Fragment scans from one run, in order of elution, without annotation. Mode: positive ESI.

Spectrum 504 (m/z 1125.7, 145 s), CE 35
864.4 3
899.7 1
995.6 6
996.6 6
1038.7 3
1039.6 2
1062.8 2
1063.7 1
1066.6 100
1067.6 86
1096.6 3
1097.6 3
1106.6 22
1107.7 22

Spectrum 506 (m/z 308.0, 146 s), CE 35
106.0 1
175.1 9
180.2 3
202.1 25
208.2 5
209.1 9
216.1 1
223.1 2
238.0 3
244.0 82
245.0 12
266.0 51
280.0 100

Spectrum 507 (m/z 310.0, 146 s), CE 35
177.1 6
202.0 10
204.1 16
208.1 5
209.1 7
210.2 3
211.1 3
240.1 3
244.1 28
245.2 8
246.1 55
247.1 8
267.9 51
282.0 100

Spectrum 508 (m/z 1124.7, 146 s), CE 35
863.5 2
882.5 2
898.5 2
994.6 7
995.7 9
1037.7 2
1038.6 3
1062.6 2
1065.8 93
1066.7 100
1095.5 3
1096.6 5
1105.6 17
1106.7 27

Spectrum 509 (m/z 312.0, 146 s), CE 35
177.1 5
204.0 19
206.0 9
208.1 3
209.3 4
210.3 5
211.1 5
245.3 6
246.1 56
247.1 16
248.1 27
270.1 51
283.2 14
284.0 100

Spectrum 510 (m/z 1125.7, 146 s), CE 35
865.6 2
995.6 7
996.6 7
1038.6 3
1039.7 4
1063.7 3
1066.0 8
1066.8 96
1067.7 100
1068.6 3
1096.5 2
1097.6 5
1106.7 18
1107.6 32

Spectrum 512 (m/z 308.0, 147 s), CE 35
175.1 9
180.1 3
202.1 28
208.1 8
209.2 8
216.1 2
223.0 2
238.0 3
244.1 91
245.1 11
266.0 55
280.1 100

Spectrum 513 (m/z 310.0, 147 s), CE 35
177.0 6
202.1 9
204.1 18
208.2 5
209.1 6
210.2 4
240.0 3
244.1 29
245.3 11
246.1 59
247.1 9
267.9 56
281.0 8
282.0 100

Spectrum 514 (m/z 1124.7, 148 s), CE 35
864.5 1
899.6 1
994.5 3
995.6 6
1037.6 1
1038.7 3
1062.9 1
1065.7 35
1066.6 100
1067.5 2
1095.7 2
1096.8 4
1105.8 9
1106.8 25

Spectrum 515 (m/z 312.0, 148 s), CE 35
177.1 5
204.0 20
206.0 9
208.3 3
209.3 4
210.1 5
211.1 7
246.0 58
247.1 18
248.1 33
249.0 5
270.0 53
283.0 11
284.1 100

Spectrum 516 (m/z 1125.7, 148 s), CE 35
864.5 2
865.5 2
995.6 8
996.7 6
1038.8 2
1039.7 3
1062.7 2
1066.0 18
1066.7 87
1067.6 100
1096.5 4
1097.6 3
1106.6 23
1107.6 28

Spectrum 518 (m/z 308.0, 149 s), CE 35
175.1 8
180.2 3
202.0 24
208.1 7
209.1 8
216.1 3
223.1 2
238.0 3
239.9 1
244.1 91
245.1 10
266.0 52
280.0 100

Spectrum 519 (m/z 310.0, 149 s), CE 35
175.0 3
177.1 4
202.0 9
204.0 17
208.1 4
209.1 5
211.1 3
240.0 4
244.1 27
245.2 9
246.1 52
247.2 7
268.0 54
282.0 100

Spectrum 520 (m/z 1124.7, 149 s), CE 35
863.5 2
864.6 2
994.6 4
995.7 7
1037.6 3
1038.5 3
1062.8 2
1065.6 53
1066.6 100
1067.5 3
1095.6 2
1096.6 3
1105.6 11
1106.7 25

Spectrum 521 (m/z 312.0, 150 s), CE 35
177.0 5
204.1 21
206.1 9
209.2 4
210.2 5
211.2 6
242.1 3
246.0 54
247.0 12
248.0 30
249.1 3
269.1 3
270.0 55
284.0 100

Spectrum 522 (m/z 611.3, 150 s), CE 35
195.1 13
365.3 7
366.2 11
369.2 8
397.3 42
398.3 83
399.3 26
436.3 8
437.2 15
448.2 40
449.3 100
450.3 34
578.3 24
579.3 13

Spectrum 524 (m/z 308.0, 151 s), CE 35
106.1 1
175.0 7
180.2 4
202.1 30
208.1 8
209.1 8
216.1 2
223.1 3
238.0 4
244.1 91
245.1 12
265.9 54
280.0 100

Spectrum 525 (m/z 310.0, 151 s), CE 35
177.1 5
180.1 3
202.1 9
204.1 20
208.2 6
209.1 7
211.2 2
225.0 3
244.1 27
245.1 5
246.1 58
247.1 8
268.0 51
282.0 100

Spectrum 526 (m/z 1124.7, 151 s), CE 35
863.4 2
864.5 2
899.6 1
948.6 1
994.6 5
995.6 7
1037.8 2
1038.8 5
1062.8 2
1065.6 54
1066.6 100
1096.7 3
1105.8 14
1106.6 22

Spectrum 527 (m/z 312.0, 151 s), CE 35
177.0 3
179.0 3
204.1 18
206.0 8
210.1 5
211.1 3
227.1 4
246.1 54
247.2 12
248.0 33
249.1 4
269.3 3
270.0 56
284.0 100

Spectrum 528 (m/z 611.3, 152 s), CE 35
195.1 15
236.1 7
366.2 13
369.2 9
397.3 45
398.3 97
399.3 18
436.2 8
437.2 14
448.2 49
449.2 100
450.2 20
578.3 30
579.3 9

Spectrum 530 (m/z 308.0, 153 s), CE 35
175.1 8
180.1 2
202.0 28
208.1 7
209.1 7
216.1 3
223.0 3
238.1 2
240.0 1
244.0 88
245.1 12
266.0 50
280.1 100

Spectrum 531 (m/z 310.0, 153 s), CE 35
177.1 6
202.0 9
204.0 19
208.2 5
209.1 8
211.1 4
240.0 3
244.1 28
245.1 8
246.1 66
247.1 9
267.9 58
281.1 7
282.0 100

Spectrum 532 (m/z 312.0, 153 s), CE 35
177.2 7
179.0 4
204.0 21
206.1 10
209.2 4
210.2 6
211.2 7
245.3 5
246.1 50
247.1 16
248.1 33
269.9 55
283.3 15
284.0 100

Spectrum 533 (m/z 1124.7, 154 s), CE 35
863.4 2
864.6 2
898.5 2
899.5 2
994.6 7
995.6 7
1037.6 2
1038.7 4
1065.6 86
1066.6 100
1095.6 3
1096.6 4
1105.6 19
1106.7 27

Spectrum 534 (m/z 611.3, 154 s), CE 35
195.1 14
236.2 6
366.3 12
369.2 9
397.2 42
398.3 97
399.3 15
436.2 8
437.2 14
448.2 43
449.2 100
450.2 18
578.2 32
579.2 7

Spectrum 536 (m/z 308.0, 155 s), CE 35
175.1 10
180.1 3
202.0 28
208.1 8
209.1 8
216.1 2
223.1 2
238.1 3
240.1 1
244.0 83
245.1 12
265.9 53
280.0 100

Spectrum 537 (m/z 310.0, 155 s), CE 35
175.0 3
177.1 6
202.1 10
204.1 17
208.2 5
209.1 6
211.1 3
240.0 3
244.1 29
245.1 7
246.0 55
247.0 7
268.0 52
282.0 100

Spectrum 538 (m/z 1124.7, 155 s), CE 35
863.5 2
899.7 2
949.6 1
994.6 8
995.6 6
1037.8 3
1038.8 4
1061.7 1
1065.7 90
1066.7 100
1095.7 3
1096.6 4
1105.7 22
1106.7 24

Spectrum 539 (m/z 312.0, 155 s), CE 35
177.2 4
203.9 19
206.1 9
209.2 3
210.1 7
211.2 5
245.1 3
246.1 55
247.1 17
248.0 31
249.1 5
269.9 56
283.1 9
284.0 100

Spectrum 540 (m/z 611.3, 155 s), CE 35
195.1 12
196.1 6
366.2 11
369.3 10
397.3 37
398.2 87
399.3 23
436.3 7
437.2 13
448.2 42
449.2 100
450.3 28
578.2 28
579.4 12

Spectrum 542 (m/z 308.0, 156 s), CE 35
175.1 8
180.1 3
202.1 28
208.1 7
209.2 8
216.1 2
223.1 2
238.0 3
240.0 1
244.1 83
245.1 13
266.0 51
280.1 100

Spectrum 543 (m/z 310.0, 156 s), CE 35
175.1 3
177.1 5
180.0 3
201.9 9
203.9 19
208.0 4
209.2 6
225.0 3
244.0 29
245.2 5
246.0 55
247.1 8
267.9 55
282.1 100

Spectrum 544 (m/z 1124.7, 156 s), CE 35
863.5 2
864.5 2
898.6 2
994.6 7
995.6 6
1037.7 3
1038.7 4
1061.7 2
1065.7 89
1066.6 100
1095.6 4
1096.7 3
1105.7 20
1106.6 25

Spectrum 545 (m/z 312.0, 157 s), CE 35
177.0 7
182.2 4
203.9 15
205.9 13
209.1 4
210.1 6
211.1 7
226.9 3
246.0 60
247.1 11
248.1 27
249.1 5
270.0 55
283.9 100

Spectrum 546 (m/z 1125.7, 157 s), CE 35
864.6 3
899.5 2
950.8 2
994.9 2
995.6 7
996.6 8
1038.7 3
1039.8 4
1066.6 100
1067.6 100
1096.8 3
1097.8 4
1106.7 21
1107.7 26

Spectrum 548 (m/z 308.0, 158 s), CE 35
175.1 8
180.2 3
202.1 26
208.1 8
209.2 7
216.0 2
223.0 2
238.0 3
244.0 82
245.1 13
266.0 51
280.0 100

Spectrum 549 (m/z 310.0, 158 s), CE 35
175.0 3
177.1 6
201.9 10
204.0 18
208.1 4
209.1 5
225.0 3
240.1 3
244.0 25
245.0 5
246.0 55
247.2 8
267.9 51
282.0 100

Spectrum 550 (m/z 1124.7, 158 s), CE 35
863.5 2
864.5 2
898.6 2
899.7 2
994.7 7
995.6 7
1037.7 4
1038.7 4
1065.6 100
1066.6 93
1095.6 4
1096.7 3
1105.7 24
1106.6 23

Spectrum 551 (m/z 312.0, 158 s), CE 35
177.0 4
203.9 18
206.0 9
209.1 3
210.1 5
211.1 4
245.4 3
246.1 51
247.1 11
248.1 25
249.0 3
270.0 49
282.1 3
283.9 100

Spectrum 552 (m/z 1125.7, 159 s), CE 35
864.6 2
865.5 2
995.6 6
996.6 8
1038.7 2
1039.6 4
1063.6 1
1065.9 8
1066.8 70
1067.7 100
1096.7 2
1097.7 4
1106.6 12
1107.6 31

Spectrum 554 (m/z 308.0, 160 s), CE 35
175.0 9
180.2 4
202.0 25
208.1 8
209.1 9
216.1 2
223.0 1
238.1 3
244.1 85
245.1 11
266.0 52
280.1 100

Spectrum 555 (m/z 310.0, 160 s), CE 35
175.0 3
177.1 8
202.0 8
204.0 17
208.2 4
209.1 6
225.0 2
240.1 2
244.0 27
245.3 8
246.1 55
247.2 8
268.0 49
282.0 100

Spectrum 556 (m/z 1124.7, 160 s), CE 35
863.4 2
864.5 2
898.6 2
949.7 1
994.5 8
995.6 7
1037.7 4
1038.7 4
1065.6 100
1066.6 95
1095.6 3
1096.7 5
1105.7 23
1106.6 26

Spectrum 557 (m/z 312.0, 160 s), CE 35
177.1 5
179.0 4
203.9 21
206.0 7
210.2 5
211.2 7
246.0 60
247.2 15
248.1 30
249.1 6
269.1 4
270.0 49
283.3 15
284.0 100

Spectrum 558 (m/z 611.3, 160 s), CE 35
195.1 10
196.1 7
366.3 12
369.2 9
397.3 43
398.3 90
399.4 24
436.3 9
437.2 13
448.2 42
449.3 100
450.4 32
578.2 24
579.3 12

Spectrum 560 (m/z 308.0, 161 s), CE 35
175.0 12
180.1 4
202.0 33
208.1 8
209.1 8
216.0 3
223.1 2
238.0 3
240.1 1
244.0 95
245.0 12
266.0 57
280.1 100

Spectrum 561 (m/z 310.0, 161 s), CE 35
175.1 3
177.1 5
202.1 11
204.0 17
208.1 4
209.1 5
224.9 2
240.0 3
244.0 26
245.0 6
246.0 57
247.2 9
267.9 54
282.0 100

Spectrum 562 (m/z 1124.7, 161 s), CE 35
863.6 2
864.5 3
898.6 2
899.6 2
994.6 6
995.7 8
1037.8 4
1038.7 4
1065.7 91
1066.6 100
1095.6 3
1096.7 4
1105.7 19
1106.7 27

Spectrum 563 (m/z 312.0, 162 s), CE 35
177.1 6
204.0 16
206.1 9
209.1 3
210.1 4
211.2 6
245.2 5
246.1 60
247.1 15
248.1 30
249.1 4
269.9 63
283.2 13
284.0 100

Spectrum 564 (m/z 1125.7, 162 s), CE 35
864.5 2
865.5 2
995.6 6
996.6 7
1038.8 2
1039.7 3
1063.7 2
1065.8 9
1066.6 84
1067.6 100
1096.5 4
1097.7 2
1106.6 20
1107.7 26

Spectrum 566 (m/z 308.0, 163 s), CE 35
175.0 10
180.2 3
202.0 27
208.0 9
209.1 6
216.1 2
223.1 1
238.0 3
244.1 90
245.1 12
266.0 51
280.0 100

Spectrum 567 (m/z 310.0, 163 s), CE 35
175.1 3
177.2 5
202.0 7
204.0 18
208.1 4
209.1 5
210.1 4
225.1 3
244.0 27
245.2 6
246.1 56
247.2 8
268.0 56
281.9 100

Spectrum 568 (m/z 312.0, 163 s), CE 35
177.1 6
204.1 22
206.1 9
209.2 4
210.2 5
211.2 4
227.1 3
246.0 63
247.0 10
248.0 29
249.1 4
269.9 63
283.3 8
284.1 100

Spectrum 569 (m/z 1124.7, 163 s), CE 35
863.6 3
864.6 2
898.7 2
994.7 7
995.7 5
1037.7 4
1038.7 3
1061.8 2
1065.7 100
1066.6 79
1095.7 3
1096.7 3
1105.7 22
1106.7 21

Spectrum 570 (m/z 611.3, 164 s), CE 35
195.1 13
366.3 12
368.2 6
369.2 11
397.2 43
398.3 95
399.3 15
436.2 7
437.2 13
448.3 41
449.3 100
450.3 17
578.3 31
579.3 8

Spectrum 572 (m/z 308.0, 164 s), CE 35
175.0 9
180.2 3
202.1 26
208.1 7
209.1 8
216.0 1
222.9 2
238.1 2
239.9 1
244.0 86
245.1 12
265.9 46
280.1 100

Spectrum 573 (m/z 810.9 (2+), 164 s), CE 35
665.9 10
679.8 29
680.5 24
722.6 13
736.6 100
737.4 9
788.1 16
793.1 6
801.7 4
994.5 5
1065.5 7
1164.5 16
1165.6 9
1221.6 6

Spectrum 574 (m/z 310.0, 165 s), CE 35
177.0 6
202.0 8
204.0 17
208.1 4
209.1 6
211.1 4
240.1 3
244.0 28
245.2 12
246.0 50
247.1 8
267.3 5
268.0 47
281.9 100

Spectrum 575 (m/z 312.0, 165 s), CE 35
177.1 6
203.9 17
206.1 8
209.0 4
210.0 6
211.0 7
246.1 62
247.1 12
248.1 33
249.2 6
269.2 3
269.9 50
283.2 15
284.0 100

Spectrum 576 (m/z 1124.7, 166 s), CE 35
863.5 3
864.5 2
898.6 2
994.6 7
995.6 8
1037.6 3
1038.7 4
1062.9 2
1065.7 94
1066.6 100
1095.7 3
1096.7 3
1105.7 22
1106.7 28

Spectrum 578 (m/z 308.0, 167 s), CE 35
175.1 7
180.1 2
202.0 23
208.1 6
209.1 8
216.2 2
223.0 2
238.1 2
240.1 1
244.0 80
245.1 11
266.0 49
280.0 100

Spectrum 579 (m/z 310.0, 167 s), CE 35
177.0 6
202.1 9
204.0 21
208.2 6
209.2 7
210.2 3
211.2 4
244.0 31
245.0 8
246.0 61
247.1 9
267.9 53
281.0 4
282.0 100

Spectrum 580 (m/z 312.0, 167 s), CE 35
177.1 5
203.9 21
206.1 8
209.1 4
210.1 5
211.1 7
245.4 9
246.1 54
247.1 17
248.0 30
249.0 5
270.0 59
283.1 14
284.0 100

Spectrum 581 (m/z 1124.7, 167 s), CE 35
864.5 2
898.6 1
899.6 2
994.5 2
995.6 7
1038.5 5
1062.7 2
1065.6 44
1066.6 100
1067.5 1
1095.6 1
1096.7 3
1105.7 9
1106.6 25

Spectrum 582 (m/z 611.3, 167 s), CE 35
195.1 14
236.2 7
366.2 11
369.2 8
397.3 38
398.3 92
399.3 22
436.2 7
437.2 12
448.2 41
449.2 100
450.3 26
578.3 27
579.3 12

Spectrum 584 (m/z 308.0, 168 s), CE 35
175.0 11
180.2 3
202.1 30
208.1 6
209.1 9
216.0 2
222.9 2
238.0 3
244.1 94
245.2 14
266.0 51
280.0 100

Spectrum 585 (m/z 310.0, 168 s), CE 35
177.0 4
202.1 9
204.1 19
208.2 3
209.1 8
210.2 3
211.2 3
240.0 3
244.0 28
245.2 7
246.1 52
247.2 9
268.0 50
282.1 100

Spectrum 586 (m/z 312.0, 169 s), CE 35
177.0 7
204.0 21
206.0 8
210.1 5
211.2 7
245.2 4
246.1 61
247.1 16
248.1 35
249.1 3
269.2 7
270.0 56
283.2 18
284.0 100

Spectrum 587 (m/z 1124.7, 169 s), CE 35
863.6 2
864.5 1
898.6 2
994.6 7
995.6 6
1037.7 3
1038.7 3
1062.7 1
1065.7 100
1066.6 78
1095.6 4
1096.6 3
1105.7 23
1106.6 20

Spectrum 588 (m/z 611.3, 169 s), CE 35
195.1 16
366.2 12
367.3 11
370.3 9
397.3 39
398.3 79
399.3 84
437.2 11
438.3 13
448.2 29
449.2 83
450.2 100
578.4 12
579.3 46

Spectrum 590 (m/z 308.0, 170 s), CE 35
175.1 8
180.2 4
202.0 24
208.1 8
209.2 9
216.1 3
223.0 2
238.0 3
240.3 1
244.0 88
245.1 12
266.0 57
280.1 100

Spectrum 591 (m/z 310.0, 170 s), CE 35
175.1 3
177.0 5
202.1 9
204.0 19
208.2 5
209.1 6
240.0 3
244.1 26
245.1 9
246.1 55
247.2 7
267.9 53
281.1 7
282.0 100

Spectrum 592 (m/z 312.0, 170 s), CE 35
177.1 6
204.0 23
206.1 10
210.1 6
211.2 6
245.1 6
246.1 62
247.2 18
248.1 33
249.2 4
269.2 7
270.0 48
283.2 21
284.0 100

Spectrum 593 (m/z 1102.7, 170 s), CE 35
485.2 20
486.2 23
607.2 7
608.2 8
647.3 37
648.4 25
665.3 100
666.3 67
891.6 7
892.4 14
1043.5 15
1044.4 20
1083.6 18
1084.7 40

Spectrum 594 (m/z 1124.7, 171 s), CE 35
863.5 2
864.6 2
898.7 2
899.6 1
994.6 7
995.6 7
1037.7 3
1038.7 4
1065.7 89
1066.6 100
1095.6 3
1096.7 4
1105.7 20
1106.7 26

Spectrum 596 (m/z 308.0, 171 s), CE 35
175.0 8
180.2 4
202.1 32
208.1 9
209.2 7
216.2 2
223.1 3
238.0 3
240.0 2
244.0 93
245.1 14
266.0 60
280.1 100

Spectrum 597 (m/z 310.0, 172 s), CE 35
175.0 2
177.1 4
202.0 10
204.0 17
208.1 5
209.2 5
210.2 2
211.2 3
244.1 29
245.2 9
246.1 57
247.1 7
268.0 55
282.0 100

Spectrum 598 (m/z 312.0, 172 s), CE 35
177.1 6
204.1 19
206.1 11
208.1 3
209.2 3
210.1 5
211.2 5
246.0 68
247.1 15
248.0 30
249.1 5
269.9 57
283.2 20
284.0 100

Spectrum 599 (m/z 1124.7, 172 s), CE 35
863.5 2
864.5 2
899.6 2
994.6 4
995.6 7
1038.6 4
1062.7 2
1065.7 57
1066.7 100
1067.7 2
1095.7 2
1096.8 4
1105.7 13
1106.7 27

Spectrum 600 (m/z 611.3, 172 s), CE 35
195.2 14
365.2 6
366.3 12
369.2 9
397.3 42
398.3 90
399.3 17
436.2 6
437.2 13
448.2 43
449.2 100
450.2 22
578.3 25
579.3 8

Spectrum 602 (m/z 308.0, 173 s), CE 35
175.0 8
180.2 4
202.0 24
208.1 6
209.2 9
216.1 2
223.0 3
238.1 3
244.0 81
245.1 12
265.9 52
280.0 100

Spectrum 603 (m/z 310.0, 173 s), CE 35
175.1 4
177.1 4
180.1 2
202.0 9
204.1 15
208.1 4
209.1 6
240.0 3
244.1 28
245.3 11
246.1 53
247.1 7
268.0 49
281.9 100

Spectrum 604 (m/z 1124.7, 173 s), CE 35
863.5 2
864.5 2
898.6 2
948.7 2
994.6 6
995.7 7
1037.7 3
1038.7 4
1065.7 91
1066.6 100
1095.6 3
1096.6 3
1105.8 24
1106.7 22

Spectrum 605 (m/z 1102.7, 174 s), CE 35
485.3 18
486.2 17
504.2 6
607.3 10
647.3 26
648.3 12
665.3 100
666.3 45
891.5 7
892.4 10
1043.4 12
1044.4 10
1083.6 21
1084.6 27

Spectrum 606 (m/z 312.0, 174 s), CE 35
177.0 6
204.0 21
206.1 11
209.1 3
210.0 4
211.2 6
242.0 3
246.1 58
247.2 13
248.1 29
249.1 4
269.9 62
283.1 14
284.0 100

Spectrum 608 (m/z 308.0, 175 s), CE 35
175.1 9
180.1 3
202.0 27
208.1 8
209.1 9
216.1 2
223.0 2
238.0 3
244.1 88
245.2 12
266.0 53
280.0 100

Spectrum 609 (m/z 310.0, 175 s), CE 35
177.1 6
202.0 8
204.1 15
208.1 5
209.2 6
211.0 4
224.9 3
240.1 3
244.0 28
245.3 11
246.1 52
247.1 7
267.9 51
281.9 100

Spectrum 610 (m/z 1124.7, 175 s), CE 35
863.5 2
864.5 2
898.6 1
899.6 1
994.6 5
995.7 8
1037.7 2
1038.7 4
1062.7 1
1065.6 56
1066.6 100
1096.7 4
1105.6 13
1106.6 26

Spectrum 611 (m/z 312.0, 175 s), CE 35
177.1 6
203.9 22
206.1 8
209.1 4
210.1 7
211.2 6
246.0 59
247.1 14
248.1 31
249.0 5
269.0 4
270.0 57
283.2 18
284.0 100

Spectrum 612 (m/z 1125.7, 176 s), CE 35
864.6 2
995.5 3
996.6 6
1038.6 2
1039.6 5
1063.7 2
1066.6 46
1067.6 100
1068.7 1
1096.8 2
1097.8 3
1106.7 11
1107.7 24

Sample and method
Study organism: Brassica oleracea var. capitata
MS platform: LTQ-FT (Thermo Fisher Scientific)
Sample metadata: tissue: leaf; treatment: 6t compost; organism: Brassica oleracea var. capitata
Study: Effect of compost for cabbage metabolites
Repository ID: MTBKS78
